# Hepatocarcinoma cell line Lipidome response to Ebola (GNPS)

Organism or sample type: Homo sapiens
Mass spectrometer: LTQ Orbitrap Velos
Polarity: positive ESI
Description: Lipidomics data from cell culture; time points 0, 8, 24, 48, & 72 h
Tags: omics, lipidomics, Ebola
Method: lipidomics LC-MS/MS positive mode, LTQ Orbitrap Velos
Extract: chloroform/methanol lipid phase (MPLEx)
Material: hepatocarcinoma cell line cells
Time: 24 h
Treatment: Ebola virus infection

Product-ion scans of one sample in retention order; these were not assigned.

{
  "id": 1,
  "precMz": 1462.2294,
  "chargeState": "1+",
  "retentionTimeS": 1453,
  "Mz": [538.136,852.755,897.378,1028.087,1059.976,1074.273,1103.264,1163.611,1176.370,1177.189,1235.023,1237.052,1248.997,1251.328,1265.214,1304.149,1339.198,1340.188,1372.349,1374.116,1402.113,1406.826,1412.365,1413.266,1427.428,1429.056,1444.418,1445.503],
  "int": [196,101,111,134,143,123,113,136,216,225,163,272,135,468,749,93,899,258,104,309,132,105,106,999,326,213,275,143]
}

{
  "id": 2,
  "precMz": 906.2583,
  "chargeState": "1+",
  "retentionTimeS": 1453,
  "Mz": [147.066,149.045,167.056,207.033,221.085,225.043,239.095,266.999,281.051,285.010,295.103,299.062,341.018,344.977,355.071,359.029,400.985,415.037,418.996,429.089,475.004],
  "int": [85,433,66,83,662,401,227,101,449,301,47,397,736,81,999,659,176,203,65,333,58]
}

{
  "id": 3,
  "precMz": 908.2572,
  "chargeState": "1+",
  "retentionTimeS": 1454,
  "Mz": [149.045,207.033,221.085,222.085,223.081,225.043,239.095,281.051,282.052,283.049,285.010,299.062,300.063,301.059,341.018,342.018,343.016,355.070,356.071,357.068,359.029,360.029,361.026,400.985,415.037,429.089,430.090,431.087],
  "int": [822,151,999,220,165,582,336,579,199,197,381,494,161,163,784,352,411,974,528,519,752,368,368,146,147,265,180,242]
}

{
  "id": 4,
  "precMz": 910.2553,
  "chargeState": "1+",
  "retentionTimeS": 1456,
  "Mz": [267.047,269.097,281.113,282.105,283.164,341.039,342.036,343.009,343.998,355.075,356.095,357.070,358.066,359.030,429.108,430.148,431.090,432.094,433.095,505.101,507.131,893.317],
  "int": [46,65,70,47,61,130,88,174,64,327,241,440,208,155,397,458,999,478,339,64,40,95]
}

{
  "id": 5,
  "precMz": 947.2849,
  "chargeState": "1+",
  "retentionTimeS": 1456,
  "Mz": [444.392,511.496,519.491,561.656,579.320,583.366,662.919,702.585,759.742,762.966,777.421,812.679,866.045,866.836,887.019,887.908,888.884,905.869,906.964,907.821,911.777,915.931,918.881,920.911,922.607,930.047,930.674,933.698],
  "int": [478,323,255,274,287,308,466,272,256,858,216,369,658,273,332,226,283,999,229,201,660,216,892,540,189,556,249,495]
}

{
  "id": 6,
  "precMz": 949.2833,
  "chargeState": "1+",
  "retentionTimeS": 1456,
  "Mz": [355.170,429.207,506.234,589.541,617.430,692.431,766.864,845.844,848.360,863.764,864.818,867.988,888.755,889.628,904.958,908.776,909.650,913.113,913.925,930.927,932.833,935.079,940.861,944.761,946.600],
  "int": [210,276,216,198,289,128,109,127,164,999,546,44,70,287,190,271,343,62,58,117,424,51,126,81,333]
}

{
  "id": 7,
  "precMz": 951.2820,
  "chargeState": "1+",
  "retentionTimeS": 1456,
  "Mz": [283.348,461.436,476.213,595.064,596.143,670.797,674.416,729.110,796.946,837.763,852.939,863.077,864.025,865.861,866.816,891.070,891.827,892.779,893.960,908.924,910.228,914.807,915.595,917.021,933.027,933.913,935.267,937.080],
  "int": [196,152,270,231,247,264,187,442,168,212,209,999,606,424,479,638,373,284,153,389,171,204,190,154,303,368,187,675]
}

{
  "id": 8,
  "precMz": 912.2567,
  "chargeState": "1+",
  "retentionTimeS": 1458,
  "Mz": [267.002,269.030,281.096,282.075,283.118,341.025,342.100,343.062,344.068,345.127,355.130,356.132,357.117,358.101,359.130,360.148,361.049,429.154,430.172,431.170,432.140,433.125,434.129,435.131,506.169,507.169,894.261,895.271],
  "int": [49,67,76,73,109,80,111,210,141,136,204,279,569,354,329,108,77,269,421,999,882,841,342,121,59,56,101,156]
}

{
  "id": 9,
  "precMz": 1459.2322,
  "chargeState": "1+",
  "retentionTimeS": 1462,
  "Mz": [535.026,743.584,745.022,967.447,1070.958,1073.112,1087.323,1147.152,1161.042,1175.296,1235.838,1248.164,1249.223,1262.244,1322.949,1323.557,1337.101,1337.747,1352.070,1353.063,1354.383,1389.338,1395.672,1411.313,1426.909,1427.593,1443.190],
  "int": [123,363,156,204,161,106,69,201,98,79,131,157,417,139,694,118,999,42,69,392,209,216,155,987,301,322,130]
}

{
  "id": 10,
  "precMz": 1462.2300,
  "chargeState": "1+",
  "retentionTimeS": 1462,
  "Mz": [565.150,837.410,1000.185,1029.109,1073.047,1073.846,1088.312,1149.108,1162.031,1163.263,1235.313,1236.158,1237.073,1249.407,1250.841,1265.275,1324.557,1325.165,1339.103,1340.639,1357.117,1374.031,1402.467,1412.291,1413.451,1414.953,1426.626,1443.400],
  "int": [81,67,131,67,221,64,195,128,251,121,179,71,314,193,229,355,457,597,425,161,50,106,318,147,999,131,82,71]
}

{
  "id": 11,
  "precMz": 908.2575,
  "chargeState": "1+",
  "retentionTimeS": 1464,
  "Mz": [149.045,167.055,221.084,222.086,223.081,225.043,239.095,281.051,282.052,283.049,285.010,286.009,299.062,301.060,341.018,342.019,343.016,355.071,356.071,357.068,359.029,360.030,361.027,401.981,415.035,417.033,429.087,431.088],
  "int": [751,140,912,193,119,461,241,519,199,175,346,114,440,140,743,301,272,999,371,490,631,290,360,109,121,127,252,159]
}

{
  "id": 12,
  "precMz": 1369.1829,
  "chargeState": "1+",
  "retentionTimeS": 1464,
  "Mz": [1160.116,1174.145,1248.092,1335.405,1336.125,1351.975],
  "int": [55,45,330,184,999,110]
}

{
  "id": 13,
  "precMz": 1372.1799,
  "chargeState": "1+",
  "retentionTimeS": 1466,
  "Mz": [1177.185,1250.220,1251.199,1339.135,1355.280],
  "int": [48,64,218,999,106]
}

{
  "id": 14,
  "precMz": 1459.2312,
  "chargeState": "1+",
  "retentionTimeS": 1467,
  "Mz": [1146.120,1160.157,1233.266,1234.054,1247.337,1248.251,1262.270,1321.276,1322.168,1335.239,1336.154,1352.099,1409.619,1410.301,1423.404,1424.287,1426.043,1442.217],
  "int": [58,125,50,188,106,301,55,75,405,180,999,203,141,342,75,117,115,79]
}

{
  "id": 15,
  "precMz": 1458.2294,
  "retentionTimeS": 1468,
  "Mz": [1145.081,1159.084,1173.111,1233.088,1247.138,1261.173,1320.531,1321.168,1335.055,1351.026,1409.085,1423.163,1425.173,1441.032],
  "int": [59,110,53,230,421,93,65,404,999,208,331,195,115,58]
}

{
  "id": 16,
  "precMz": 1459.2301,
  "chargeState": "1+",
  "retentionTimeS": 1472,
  "Mz": [537.013,842.524,866.792,867.523,869.519,887.631,896.505,983.051,1087.067,1088.335,1112.531,1147.955,1162.136,1206.972,1236.080,1250.033,1323.417,1324.218,1336.903,1338.240,1355.276,1411.599,1412.279,1415.626,1425.966,1427.064,1428.252,1444.127],
  "int": [80,89,83,198,187,139,78,107,108,158,99,127,528,87,112,477,246,805,97,999,116,182,529,82,616,116,227,87]
}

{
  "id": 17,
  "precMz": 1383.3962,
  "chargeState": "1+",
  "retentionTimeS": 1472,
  "Mz": [325.080,341.120,342.010,355.155,356.140,357.182,359.129,429.147,430.178,431.241,446.170,503.070,504.222,505.283,535.603,575.706,577.284,653.207,809.554,837.596,1221.801,1275.395,1296.205,1319.245,1333.337,1334.288,1335.378,1349.480],
  "int": [82,125,61,502,130,93,53,366,167,144,67,178,180,124,64,50,86,51,119,103,71,60,380,116,156,402,999,422]
}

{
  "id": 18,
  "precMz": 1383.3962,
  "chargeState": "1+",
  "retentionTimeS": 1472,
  "Mz": [281.043,325.095,327.076,341.362,355.052,356.099,371.209,415.127,429.088,430.169,445.204,503.069,504.223,562.801,651.337,809.573,818.290,1126.291,1190.952,1205.922,1295.070,1317.773,1332.266,1333.516,1334.426,1343.725,1347.093,1348.375],
  "int": [107,102,75,181,486,389,91,74,562,378,94,323,200,75,85,60,59,66,57,57,215,224,228,623,999,61,174,667]
}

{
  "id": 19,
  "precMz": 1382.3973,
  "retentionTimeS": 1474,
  "Mz": [325.168,341.120,355.083,371.223,429.091,503.132,835.573,863.735,877.049,1071.948,1173.249,1187.480,1190.205,1206.160,1220.095,1278.234,1293.332,1294.074,1315.041,1317.345,1318.707,1327.133,1330.428,1331.629,1333.109,1333.879,1347.420,1365.137],
  "int": [81,99,351,70,533,372,51,44,61,48,44,82,161,63,100,92,103,148,49,112,43,44,55,202,999,49,395,52]
}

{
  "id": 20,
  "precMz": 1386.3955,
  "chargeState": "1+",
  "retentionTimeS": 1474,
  "Mz": [342.170,355.018,357.078,372.309,429.183,429.960,431.131,445.323,504.197,505.169,565.514,567.460,573.262,575.346,809.564,821.513,839.516,847.523,851.518,891.542,1111.577,1149.056,1297.969,1320.139,1331.136,1336.230,1337.403,1351.291],
  "int": [79,267,107,77,415,79,560,180,77,104,74,87,85,73,92,166,120,234,136,80,93,79,114,138,107,235,999,350]
}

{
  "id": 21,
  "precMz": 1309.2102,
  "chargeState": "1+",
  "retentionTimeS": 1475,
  "Mz": [1101.141,1115.265,1188.422,1189.220,1277.129,1293.187],
  "int": [90,61,82,335,999,154]
}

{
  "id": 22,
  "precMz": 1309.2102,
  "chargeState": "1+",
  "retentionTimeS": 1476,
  "Mz": [1100.195,1114.179,1187.176,1188.177,1276.110,1292.141],
  "int": [83,66,58,353,999,153]
}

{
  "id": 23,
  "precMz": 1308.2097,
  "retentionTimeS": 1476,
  "Mz": [1099.122,1113.135,1187.186,1274.012,1275.200,1291.165],
  "int": [152,100,460,56,999,176]
}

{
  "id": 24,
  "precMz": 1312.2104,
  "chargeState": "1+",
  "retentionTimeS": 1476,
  "Mz": [1103.255,1117.275,1190.446,1191.240,1278.167,1279.280,1295.272],
  "int": [58,60,85,326,85,999,163]
}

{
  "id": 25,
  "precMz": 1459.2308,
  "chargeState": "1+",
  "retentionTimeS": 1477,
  "Mz": [573.611,575.638,867.513,869.569,884.701,887.694,895.632,907.178,1039.176,1073.288,1100.940,1179.936,1184.185,1205.869,1235.053,1249.392,1323.147,1335.193,1336.307,1337.268,1339.295,1398.945,1411.199,1412.264,1424.698,1425.378,1426.692,1443.454],
  "int": [116,101,999,477,111,194,153,96,94,154,154,108,150,651,415,319,625,231,176,611,93,107,278,182,472,470,124,137]
}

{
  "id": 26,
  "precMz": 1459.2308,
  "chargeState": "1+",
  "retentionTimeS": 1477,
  "Mz": [867.487,1160.217,1174.055,1233.221,1234.249,1247.362,1248.302,1262.381,1321.457,1322.245,1335.034,1336.218,1351.650,1352.286,1410.159,1423.260,1424.271,1425.099,1426.268,1441.835],
  "int": [48,98,47,73,131,118,336,48,65,217,126,999,126,190,234,49,309,47,70,51]
}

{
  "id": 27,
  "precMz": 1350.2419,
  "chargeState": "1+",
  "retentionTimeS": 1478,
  "Mz": [461.453,479.836,578.466,623.119,757.215,856.778,875.643,884.959,1005.297,1011.801,1128.303,1129.448,1137.898,1149.802,1173.158,1174.204,1175.996,1188.213,1236.166,1262.169,1265.231,1307.791,1310.720,1315.567,1324.755,1331.596,1332.222,1339.503],
  "int": [148,188,112,238,454,209,235,82,189,325,142,145,249,302,224,418,230,617,123,999,154,494,296,164,219,233,353,187]
}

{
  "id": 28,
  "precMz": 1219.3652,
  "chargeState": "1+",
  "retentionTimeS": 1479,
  "Mz": [281.132,282.163,299.020,301.086,325.848,341.010,341.748,343.111,355.129,356.071,357.152,371.093,372.108,373.210,374.326,429.247,430.129,431.145,445.144,446.014,447.155,503.131,520.439,780.936,997.338,1029.510,1132.101,1177.116],
  "int": [148,87,160,112,93,173,156,91,829,262,221,518,159,81,122,746,207,215,999,443,225,112,162,84,90,133,404,123]
}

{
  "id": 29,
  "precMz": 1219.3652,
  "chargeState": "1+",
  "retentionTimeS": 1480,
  "Mz": [267.054,281.048,325.112,341.089,342.027,355.194,356.034,359.268,360.064,371.177,372.124,416.223,429.158,430.170,445.166,446.294,503.246,504.279,520.180,987.825,1042.873,1057.125,1113.207,1131.065,1134.867,1158.060,1171.855,1204.450],
  "int": [105,184,99,364,154,527,434,193,110,999,360,62,301,293,347,307,195,116,63,213,65,81,60,396,73,103,64,112]
}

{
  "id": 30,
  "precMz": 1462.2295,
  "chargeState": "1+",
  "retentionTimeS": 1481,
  "Mz": [769.497,843.468,862.459,869.583,870.622,871.450,879.950,887.563,896.653,899.863,938.230,954.104,1026.170,1125.948,1149.179,1163.103,1237.308,1251.223,1265.158,1324.388,1325.205,1339.244,1355.126,1412.672,1413.474,1427.349,1429.203,1444.304],
  "int": [123,103,145,248,606,117,152,151,236,200,117,114,283,140,173,110,539,599,105,374,633,999,214,526,442,390,325,185]
}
